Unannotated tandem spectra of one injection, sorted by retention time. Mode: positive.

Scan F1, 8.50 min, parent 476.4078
81.0700=808;109.1036=876;123.1129=767;135.1180=876;151.1123=1000;163.1537=836;171.1073=876;215.1788=781;219.0994=836;225.1362=808;271.1645=931;311.2875=781;345.1633=849;459.4274=794

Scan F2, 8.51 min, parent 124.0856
123.0973=198;124.0365=111;124.0828=1000

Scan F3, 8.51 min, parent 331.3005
149.0572=1000;163.0367=374;163.8017=504;207.1309=305;251.1652=336;255.1132=511;269.8857=389;275.1364=275;279.6957=511;284.8190=351;295.2050=275;296.8810=366;313.2860=290;314.2874=267

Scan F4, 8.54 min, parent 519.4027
115.1133=736;117.0947=667;173.1539=1000;174.1527=722;205.1160=736;214.1549=1000;221.1331=889;226.9493=1000;244.1646=778;247.1902=681;270.7095=931;307.3819=694;311.2908=847;365.2925=667

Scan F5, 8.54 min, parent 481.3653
102.0693=410;114.1312=287;125.0927=333;143.1102=364;179.1010=256;204.1321=267;233.0765=277;294.1030=251;316.1287=261;409.3515=277;418.6953=267;436.4191=308;479.3584=759;481.3683=1000

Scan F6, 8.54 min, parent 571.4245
117.0894=555;165.1096=521;191.0780=513;193.1196=538;254.1395=487;262.2560=580;296.8812=521;300.0133=471;400.0138=597;562.9115=1000;563.4163=538;566.8993=622;569.4391=496;569.4771=513

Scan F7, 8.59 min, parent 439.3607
94.9865=321;109.0995=364;116.0487=382;170.9801=327;194.1989=424;207.1743=442;229.1903=333;254.7488=315;261.2338=345;284.2094=333;287.2364=303;315.2285=376;346.7833=370;439.3584=1000

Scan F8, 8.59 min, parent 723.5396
115.1147=755;130.9042=862;174.0664=681;175.1277=851;244.1638=830;265.1943=691;270.7034=713;273.1686=702;292.2178=713;305.0725=894;438.7695=745;465.3612=1000;610.3931=681;721.4597=670

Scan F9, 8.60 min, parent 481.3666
90.9879=789;95.0873=642;99.1147=670;144.1061=486;171.0763=761;197.2331=605;211.1303=587;241.1489=523;251.0878=642;283.1714=1000;399.1284=596;416.3604=504;441.3352=633;481.3615=725

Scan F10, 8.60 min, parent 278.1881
149.0219=708;178.0733=584;181.1585=639;191.1938=556;201.0511=472;205.0851=486;216.9176=486;233.1388=1000;233.9032=736

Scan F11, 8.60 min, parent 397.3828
101.0636=296;121.1029=235;125.0572=246;135.1193=289;151.1514=238;161.1438=246;215.1788=423;217.1927=235;275.2785=242;299.2633=242;300.0307=254;350.8671=242;381.3628=242;397.3805=1000

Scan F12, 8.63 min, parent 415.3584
95.0853=394;109.1015=515;116.0528=394;161.1034=352;205.1987=297;212.0640=309;259.1011=285;268.2686=352;335.2160=297;353.2990=291;395.3672=345;397.3264=424;413.2657=558;415.3569=1000

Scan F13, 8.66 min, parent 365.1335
119.0488=426;133.0853=323;189.0010=290;205.1277=271;216.9966=323;230.9179=355;244.0780=316;268.9041=406;311.2456=264;320.8903=310;324.8875=368;347.2757=103;365.1380=1000

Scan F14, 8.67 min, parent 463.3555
99.1126=1000;120.9302=859;147.1192=929;149.1297=1000;162.0435=746;195.1835=746;198.1386=816;205.0309=971;205.1249=746;215.0361=760;252.8927=802;363.6611=802;443.1943=774;443.3743=774

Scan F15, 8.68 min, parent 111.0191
95.0620=312;99.5126=752;108.5188=1000;109.0163=695;109.5130=454

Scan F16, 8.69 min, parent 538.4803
97.1022=523;98.0782=439;133.0875=439;140.0730=439;177.1643=439;249.2306=439;262.2504=447;266.2455=689;314.2656=1000;327.2097=439;396.8871=455;413.2717=742;523.4348=553;529.1354=455

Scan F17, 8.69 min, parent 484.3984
95.0891=646;101.0568=531;121.0679=478;157.0990=487;165.1250=478;177.1061=504;193.1180=929;194.1322=646;211.1319=1000;212.1398=575;302.1382=513;325.0341=504;376.3982=566;447.4225=584

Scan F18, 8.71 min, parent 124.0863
97.0472=151;124.0857=1000

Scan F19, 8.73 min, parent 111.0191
99.5098=496;108.5156=1000

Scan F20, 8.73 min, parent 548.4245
115.1123=729;166.0867=598;173.1524=894;182.8934=590;184.8846=713;192.9842=574;214.1549=558;413.2607=1000;482.3882=606;491.3980=590;504.8591=533;528.4538=558;528.4949=590;546.5015=533

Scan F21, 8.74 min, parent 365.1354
80.9465=292;111.1123=268;161.0427=303;184.8828=232;207.0995=131;226.9397=303;227.2168=244;233.0248=226;243.0971=244;296.8674=333;298.8745=286;307.9606=161;347.3269=363;365.1343=1000

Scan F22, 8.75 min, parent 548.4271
99.1066=671;109.1035=755;115.1109=1000;139.0443=691;173.1532=936;184.8883=915;198.9675=777;214.1557=702;290.2260=681;291.2123=755;415.9014=671;450.7758=671;499.2514=777;546.4317=660

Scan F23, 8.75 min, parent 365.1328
80.9483=380;90.9745=386;101.0616=405;117.0938=454;135.1179=245;158.9647=386;185.8871=436;226.9443=344;255.1165=319;300.9506=288;320.8685=325;336.8849=325;347.2938=239;365.1333=1000

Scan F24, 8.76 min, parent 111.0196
97.0062=903;99.8561=468;100.0071=903;103.0053=306;106.0151=1000;109.0184=693

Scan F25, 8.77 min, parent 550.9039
115.1118=1000;137.0964=361;159.1339=361;173.1532=444;174.1556=378;214.1504=728;231.1597=367;231.2032=400;243.1767=383;244.2085=361;540.4178=667;542.3971=550;548.4630=733;550.9075=439

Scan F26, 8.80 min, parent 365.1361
157.0966=134;158.9623=271;184.8940=226;223.1067=137;226.2175=171;226.9506=134;227.2248=174;227.9520=140;253.8737=165;298.8682=152;320.8583=143;349.2531=82;365.1394=1000

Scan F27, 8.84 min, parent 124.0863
123.0688=218;123.9126=161;124.0388=255;124.0863=1000

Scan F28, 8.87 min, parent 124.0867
107.0555=97;124.0844=1000

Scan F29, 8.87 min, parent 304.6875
77.0944=587;111.1145=587;113.0623=596;123.1108=504;134.9748=532;151.9787=605;167.9960=504;171.9742=917;173.1286=514;176.9766=560;190.9106=679;235.1513=670;259.9948=504;293.1836=1000

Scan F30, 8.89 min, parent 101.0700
100.5706=367;101.0707=1000

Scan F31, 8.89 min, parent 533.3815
115.0720=233;125.1307=213;130.1592=202;156.1437=244;179.1226=182;226.9505=174;335.3255=213;396.3252=178;436.3241=194;479.4202=171;513.4410=233;531.3880=194;531.4218=190;533.3788=1000

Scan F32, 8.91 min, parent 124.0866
83.0582=160;124.0858=1000

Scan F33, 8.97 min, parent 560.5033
118.0941=444;151.1098=677;208.0993=492;279.2008=589;322.2740=500;370.3214=476;384.3174=589;424.1559=452;500.2694=532;543.3693=452;557.5243=436;558.4385=798;558.5152=637;560.5054=1000

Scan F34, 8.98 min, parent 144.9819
103.9539=214;121.9643=657;144.9810=1000

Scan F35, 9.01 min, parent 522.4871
76.0386=593;226.2174=534;227.1572=500;246.2225=508;252.8706=458;255.2661=491;260.2834=500;266.2437=907;285.8067=508;318.8743=491;381.3358=839;396.0205=458;419.3469=619;522.4879=1000

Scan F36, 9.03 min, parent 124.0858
123.0910=120;123.9261=57;124.0366=239;124.0860=1000

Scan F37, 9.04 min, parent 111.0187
90.5069=204;97.5573=329;99.5136=222;100.5129=218;108.3884=292;108.5169=1000;108.6432=241;108.6763=199;108.9687=162;109.0206=213;109.5136=292

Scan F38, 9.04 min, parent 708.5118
101.0757=518;173.1130=469;272.2527=476;327.0767=665;383.1437=524;405.3079=490;439.2013=650;495.2726=1000;496.2616=678;497.2819=783;551.3286=979;552.3374=629;663.4509=972;708.5063=741

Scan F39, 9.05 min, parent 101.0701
83.0799=295;101.0704=1000

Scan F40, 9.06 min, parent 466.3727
99.1185=395;113.1290=317;133.1059=395;147.1143=383;150.0220=353;175.1091=371;184.8853=341;194.1267=365;228.8712=329;274.1813=383;390.1281=335;395.7791=305;421.3533=305;466.3726=1000

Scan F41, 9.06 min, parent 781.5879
117.0888=889;157.1015=412;173.1478=1000;272.2000=444;276.0443=458;284.8395=464;291.2278=451;302.2040=824;365.1349=510;381.2658=444;563.3668=464;621.4189=477;754.5663=490;774.5855=490

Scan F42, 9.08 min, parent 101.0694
101.0691=1000

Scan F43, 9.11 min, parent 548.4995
83.0835=315;128.9553=382;171.1385=303;213.1481=315;266.2458=668;294.0213=365;367.3359=421;375.3345=365;444.7103=315;481.0012=360;530.4945=416;531.5096=337;546.2647=348;548.5057=1000

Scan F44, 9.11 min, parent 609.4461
115.1134=939;173.1556=1000;175.1485=425;214.1535=562;243.1713=555;251.1851=459;269.7206=568;273.2012=445;299.2355=486;304.2220=479;365.7944=548;371.2210=432;407.2870=767;607.4309=473

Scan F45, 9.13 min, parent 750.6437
125.0974=669;137.1035=544;137.8681=554;157.1167=581;255.2363=794;283.2639=946;296.8922=589;438.2951=589;607.7686=634;745.1607=831;746.5310=581;747.1862=607;747.5341=634;750.6407=1000

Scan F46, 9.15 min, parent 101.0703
101.0718=1000

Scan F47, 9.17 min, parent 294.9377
88.9739=330;90.9758=544;158.9600=428;161.0959=322;179.1358=348;194.2015=54;205.0963=303;226.8487=366;226.9513=1000;232.2096=214;243.1781=411;249.9611=482;293.0678=518;293.1699=322

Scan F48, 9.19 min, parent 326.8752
90.9776=1000;118.9663=464;125.1306=607;158.9614=848;190.9022=384;215.8879=527;217.0462=455;236.9011=536;260.0427=375;263.8941=706;266.2633=402;295.2053=536;311.2910=438;325.1919=438

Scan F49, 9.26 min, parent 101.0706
79.1291=25;82.9949=136;98.0075=247;101.0691=1000

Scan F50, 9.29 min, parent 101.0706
82.2720=20;101.0703=1000

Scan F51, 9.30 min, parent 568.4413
115.1125=475;125.0951=540;164.9234=1000;188.1574=489;216.9251=432;233.1831=518;261.1404=381;311.2596=425;333.1992=381;335.3437=360;362.9487=381;365.1600=417;377.2436=396;439.3982=417

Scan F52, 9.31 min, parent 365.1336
151.1001=260;158.9650=277;161.1463=251;162.9075=200;163.1207=234;181.9994=234;182.8936=208;184.8858=298;185.8900=251;239.0940=213;252.8785=234;318.8813=196;347.3199=285;365.1340=1000

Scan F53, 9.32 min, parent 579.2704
144.1205=176;158.9658=176;164.9199=1000;166.9223=197;199.1696=162;201.1271=194;245.8919=197;309.2881=165;313.2091=165;389.9907=217;554.8193=171;576.4999=330;577.2126=176;577.4997=173

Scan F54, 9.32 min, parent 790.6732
89.0620=382;123.1174=465;125.1306=376;149.0350=522;200.9551=408;241.1425=382;257.1880=401;281.2466=930;288.1741=573;357.7672=439;367.2674=420;388.3005=471;482.3102=427;790.6725=1000

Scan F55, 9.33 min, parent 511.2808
142.9370=1000;144.9414=107;160.9556=106;180.1029=86;206.8938=100;236.2377=140;263.2036=98;265.1617=114;277.1949=90;295.0927=107;393.3505=162;411.2928=83;425.7255=81;511.2794=241

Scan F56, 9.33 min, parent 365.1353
90.9773=288;97.0630=312;179.0905=406;181.1984=356;182.8936=275;226.9459=288;252.8776=262;266.1402=281;320.8581=288;320.9008=325;337.4181=475;347.2792=525;363.1826=300;365.1381=1000

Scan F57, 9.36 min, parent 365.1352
175.9914=181;184.8911=177;221.2752=241;225.1183=267;226.9444=384;227.9518=207;243.0571=207;252.8672=194;270.8929=233;271.2431=168;277.8439=203;295.0927=220;363.2249=190;365.1389=1000

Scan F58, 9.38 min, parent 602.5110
117.0985=107;121.0987=118;180.9872=116;185.8847=125;187.1444=113;200.9440=135;255.2344=100;256.2517=109;330.2479=113;371.2176=107;395.1943=129;411.3662=124;423.2561=131;602.5124=1000

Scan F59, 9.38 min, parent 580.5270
142.9385=261;164.9204=603;189.1678=205;207.1457=231;210.9235=193;216.9205=208;253.2406=243;262.2522=377;273.1916=202;280.2612=421;298.2685=237;562.5211=1000;563.5244=374;580.5234=291

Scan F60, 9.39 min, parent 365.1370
158.9684=209;179.0880=188;184.8858=188;205.1448=213;206.0513=193;226.9542=435;252.8787=222;275.2722=151;282.1486=301;298.8647=209;303.1830=176;337.2687=163;339.1149=213;365.1386=1000

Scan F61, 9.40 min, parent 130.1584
99.5149=480;100.4910=171;108.5164=269;130.1572=1000

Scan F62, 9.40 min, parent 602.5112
90.9785=92;107.9646=99;165.1278=92;177.1143=105;225.1817=88;283.2651=91;283.8208=92;284.8163=89;362.9225=107;525.2291=91;587.2916=89;600.4247=91;600.5076=92;602.5104=1000

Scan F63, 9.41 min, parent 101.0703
101.0694=1000;101.1257=115

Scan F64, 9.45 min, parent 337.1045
106.9465=132;120.9893=411;127.1064=397;151.0904=265;190.9051=318;207.9618=271;212.2031=185;226.9535=278;249.9832=40;251.9104=265;292.9691=192;297.7693=40;326.0746=40;337.1041=1000

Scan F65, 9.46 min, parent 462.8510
90.9765=354;97.1022=449;115.0826=551;158.9632=1000;178.0599=449;180.8962=362;203.1395=307;226.9532=945;262.0021=386;294.8675=315;337.1079=409;445.3857=315;447.2210=512;461.2787=599

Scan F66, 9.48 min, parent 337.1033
132.9889=351;158.9632=387;184.8911=604;197.1183=559;208.9145=423;222.9135=324;319.2859=487;334.7575=252;337.1003=1000

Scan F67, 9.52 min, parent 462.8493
90.9737=523;111.1123=316;155.1638=339;157.1163=322;158.9615=1000;184.8898=396;226.9509=885;237.0662=316;259.2385=299;265.1938=305;298.9330=293;347.1492=293;402.8336=391;449.3881=437

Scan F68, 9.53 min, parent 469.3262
107.9644=461;133.0932=525;177.1350=385;200.8704=546;229.2169=496;264.8701=378;285.8197=385;336.8520=574;385.4691=378;403.7998=616;409.8584=420;451.2485=385;467.1718=392;469.3257=1000

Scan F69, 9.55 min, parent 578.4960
142.9381=518;158.9656=579;164.9191=1000;171.1390=544;174.9353=447;199.1717=1000;210.9248=500;226.9516=474;260.9313=562;369.3555=456;394.9407=562;561.5444=456;576.5245=509;578.4912=763

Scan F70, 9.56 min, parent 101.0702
101.0713=1000;101.1376=125;101.1976=136

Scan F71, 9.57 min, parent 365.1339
82.9423=204;158.9600=227;184.8844=129;198.8583=188;213.0843=24;226.9519=333;252.8705=173;319.2861=129;334.3141=220;347.2866=145;361.8548=102;365.1346=1000

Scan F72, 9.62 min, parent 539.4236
127.1467=377;200.1781=420;216.9320=449;243.9381=391;264.8542=420;279.2242=384;284.8160=384;343.2750=449;400.7977=398;405.8481=370;495.3922=362;523.4162=522;537.5232=681;539.4294=1000

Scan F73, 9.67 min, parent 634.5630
89.0565=390;107.9646=403;175.1355=364;226.9656=435;233.1710=416;241.2198=455;255.2311=1000;269.2601=422;280.9011=364;283.2608=428;301.7137=383;311.2913=383;631.5532=416;634.5565=955

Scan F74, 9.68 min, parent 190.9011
111.0434=721;114.0507=918;121.9753=639;133.9284=672;152.0842=721;172.8804=951;190.8998=1000

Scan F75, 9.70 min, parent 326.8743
90.9753=1000;116.9711=210;158.9638=526;190.8978=201;242.9205=134;243.9502=143;261.1143=155;261.8964=149;261.9212=140;267.1007=161;279.9118=201;280.2612=122;300.9091=122;325.1700=143

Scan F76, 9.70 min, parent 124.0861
107.0615=135;124.0858=1000

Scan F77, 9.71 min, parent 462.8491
90.9759=461;158.9627=375;226.9507=1000;255.8917=398;256.9836=406;294.9455=398;296.8605=523;327.1950=391;351.9399=352;352.7944=336;368.7733=383;375.2879=422;388.1198=352;394.1232=344

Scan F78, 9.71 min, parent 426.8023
85.1125=303;90.9758=1000;149.0566=351;155.0697=274;184.8855=470;258.8801=363;275.2023=280;276.9066=208;308.3026=226;313.8740=214;368.9795=351;370.1986=274;378.8315=381;381.3274=232

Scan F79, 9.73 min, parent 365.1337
90.9743=285;116.0483=223;170.9640=150;184.8865=161;226.9526=342;227.9603=269;239.0289=196;252.8730=158;296.8636=154;319.0545=212;327.1408=165;337.8959=185;348.3276=204;365.1346=1000

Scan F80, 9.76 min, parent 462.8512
90.9741=850;111.1186=451;158.9615=896;176.9738=283;183.2116=318;225.1093=306;226.9483=1000;243.0725=289;258.9443=480;263.1776=376;267.1074=301;268.9625=358;415.9177=358;460.8557=364

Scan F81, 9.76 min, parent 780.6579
129.0479=260;215.1612=256;226.9547=457;227.2020=492;240.8985=279;241.2566=271;255.2320=1000;265.1842=248;269.2442=802;297.2778=329;321.2711=256;772.5890=275;778.6640=484;780.6561=434

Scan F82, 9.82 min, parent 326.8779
90.9762=770;92.9784=210;107.9708=169;122.9807=282;158.9634=1000;187.0520=222;190.8990=351;208.9205=274;222.1042=198;243.8824=157;261.1106=202;263.8945=274;325.2173=185;325.2783=222

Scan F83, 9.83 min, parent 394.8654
90.9759=1000;96.0999=480;107.9687=283;148.8192=299;158.9660=449;172.1127=244;184.8850=488;190.0273=252;206.0741=378;226.9544=504;227.9550=268;258.9350=480;378.2599=315;393.2090=402

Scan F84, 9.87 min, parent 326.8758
90.9758=197;116.0505=159;158.9638=1000;190.9031=186;193.8772=163;196.0673=125;256.9517=186;261.8954=144;279.8984=189;282.2781=117;284.8155=205;294.1436=167;300.8951=182;305.8604=201

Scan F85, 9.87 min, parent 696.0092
115.1102=536;116.1169=249;117.0882=341;157.1087=273;173.1534=604;227.1977=283;269.2502=229;298.7433=488;311.2204=321;389.2444=252;685.0084=440;693.5411=457;694.0284=379;696.0054=1000

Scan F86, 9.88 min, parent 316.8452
80.9461=1000;105.0307=462;135.1201=524;148.9377=510;161.0779=331;182.8906=179;184.8867=207;194.2095=117;202.8501=221;206.9163=303;249.9198=345;315.1147=262;315.1747=193

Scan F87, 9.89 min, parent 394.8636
89.0640=628;90.9753=841;158.9630=903;221.1423=558;221.2222=345;226.9519=1000;226.9811=398;256.9586=717;258.0113=292;264.9256=292;266.9388=504;268.9596=451;377.3308=504;393.2010=345

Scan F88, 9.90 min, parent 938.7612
90.9746=871;200.9496=583;213.1628=574;226.9491=1000;295.8891=583;336.9219=629;377.3247=621;430.9284=593;435.3945=621;461.7487=546;767.5477=583;808.7259=574;830.2368=565;864.0723=602

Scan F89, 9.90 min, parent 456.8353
184.8881=1000;184.9832=248;185.8955=270;204.9911=234;218.9229=216;249.9298=180;318.9631=203;322.8626=230;379.0373=239;388.8532=189;411.9424=234;412.3621=198;413.2507=194;455.3335=491

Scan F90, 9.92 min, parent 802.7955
90.9879=344;158.9622=317;173.1497=317;189.0667=306;224.9307=349;226.9514=1000;273.1753=452;307.2610=328;353.3407=349;409.2679=301;411.8378=376;498.8939=301;796.8643=360;799.6445=365

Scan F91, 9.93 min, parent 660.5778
157.1266=324;184.8878=557;252.8776=546;253.2175=341;266.8447=319;269.2532=389;281.2457=1000;310.2765=411;320.8575=654;354.7434=324;466.3353=346;483.3635=330;490.3114=319;660.5689=654

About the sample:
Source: Homo sapiens
Instrument: maXis
Method: C18 positive ESI, maXis Q-TOF
Clinical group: healthy
Material: skin swab, Foot
Treatment: personal products resumed
Time: week 8
Dataset: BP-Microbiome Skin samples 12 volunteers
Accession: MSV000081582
